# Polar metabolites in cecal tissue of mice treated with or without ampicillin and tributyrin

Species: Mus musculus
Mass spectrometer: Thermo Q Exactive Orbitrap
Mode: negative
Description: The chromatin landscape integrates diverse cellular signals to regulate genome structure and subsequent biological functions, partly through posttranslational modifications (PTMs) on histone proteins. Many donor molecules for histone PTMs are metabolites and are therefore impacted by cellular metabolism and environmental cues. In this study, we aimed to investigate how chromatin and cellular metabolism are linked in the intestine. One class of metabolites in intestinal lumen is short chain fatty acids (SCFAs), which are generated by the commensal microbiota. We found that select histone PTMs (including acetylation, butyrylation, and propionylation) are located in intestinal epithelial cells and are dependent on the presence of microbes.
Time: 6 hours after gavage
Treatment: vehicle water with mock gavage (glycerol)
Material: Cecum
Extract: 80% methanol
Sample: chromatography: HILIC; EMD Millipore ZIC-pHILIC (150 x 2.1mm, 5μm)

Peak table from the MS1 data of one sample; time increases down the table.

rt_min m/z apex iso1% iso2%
8.82 91.030 1.6e5 - -
8.82 173.046 7.0e4 - -
8.82 93.010 4.9e4 - -
8.82 229.144 4.1e4 - -
8.82 191.057 3.3e4 - -
8.82 185.083 2.8e4 - -
8.85 184.062 4.1e4 - -
8.88 111.009 1.7e5 - -
8.88 61.008 1.5e5 - -
8.88 160.062 9.2e4 - -
8.88 165.056 4.6e4 - -
8.88 80.012 3.4e4 - -
8.88 209.067 3.1e4 - -
8.88 180.034 2.9e4 - -
8.92 60.931 4.8e4 - -
8.92 325.107 2.8e4 - -
8.95 114.936 7.5e4 - -
8.95 187.062 4.4e4 - -
8.95 61.024 3.3e4 - -
8.95 102.020 2.9e4 - -
8.98 116.072 1.8e5 - -
8.98 125.900 3.0e4 - -
9.01 57.034 1.1e5 - -
9.01 93.009 4.5e4 - -
9.01 219.087 4.5e4 - -
9.01 144.057 3.7e4 - -
9.04 132.012 6.4e4 - -
9.04 172.063 3.9e4 - -
9.04 170.082 3.8e4 - -
9.04 140.047 3.1e4 - -
9.04 191.057 2.9e4 - -
9.05 456.181 5.9e4 22 4
9.07 72.998 1.6e5 - -
9.07 91.030 1.6e5 - -
9.07 133.052 1.3e5 - -
9.07 131.036 1.1e5 - -
9.07 129.056 6.8e4 - -
9.07 135.031 5.0e4 - -
9.07 98.036 4.4e4 - -
9.07 135.068 4.0e4 - -
9.07 213.089 3.9e4 - -
9.07 190.073 3.6e4 - -
9.07 133.060 3.6e4 - -
9.07 110.044 3.3e4 - -
9.07 116.025 2.9e4 - -
9.07 108.040 2.8e4 - -
9.11 147.030 1.6e5 - -
9.11 121.030 1.3e5 - -
9.11 88.988 5.0e4 - -
9.11 117.056 4.8e4 - -
9.11 215.104 4.5e4 - -
9.11 85.004 3.8e4 - -
9.11 217.033 3.7e4 - -
9.11 92.007 3.6e4 - -
9.11 122.988 3.4e4 - -
9.11 602.312 1.5e5 32 -
9.11 479.302 3.9e4 32 -
9.14 61.008 1.3e5 - -
9.14 60.978 9.5e4 - -
9.14 192.023 8.4e4 - -
9.17 188.093 1.5e5 - -
9.17 117.019 1.3e5 - -
9.17 147.045 5.0e4 - -
9.17 338.088 3.9e4 - -
9.17 138.020 3.8e4 - -
9.17 125.900 3.7e4 - -
9.17 244.119 3.4e4 - -
9.17 123.009 2.8e4 - -
9.20 60.977 1.4e5 - -
9.20 173.096 1.2e5 - -
9.20 165.019 3.3e4 - -
9.20 140.072 3.1e4 - -
9.20 100.965 2.9e4 - -
9.23 178.072 2.7e5 - -
9.23 61.008 1.5e5 - -
9.23 142.999 1.4e5 - -
9.23 144.030 7.8e4 - -
9.23 118.051 5.2e4 - -
9.23 146.082 4.7e4 - -
9.23 135.971 4.7e4 - -
9.23 202.109 3.5e4 - -
9.23 120.020 2.8e4 - -
9.26 144.103 1.5e5 - -
9.26 137.083 3.3e4 - -
9.26 61.024 3.1e4 - -
9.30 167.021 1.1e5 19 -
9.30 130.051 1.1e5 - -
9.30 170.102 4.5e4 - -
9.30 93.009 4.3e4 - -
9.30 195.051 3.6e4 - -
9.30 100.041 3.1e4 - -
9.30 515.681 4.6e4 - -
9.33 59.014 2.5e5 - -
9.33 72.998 1.9e5 - -
9.33 142.051 1.1e5 - -
9.33 91.030 1.0e5 - -
9.33 236.114 9.6e4 - -
9.33 217.033 3.0e4 - -
9.33 235.072 3.0e4 - -
9.36 61.009 1.1e5 - -
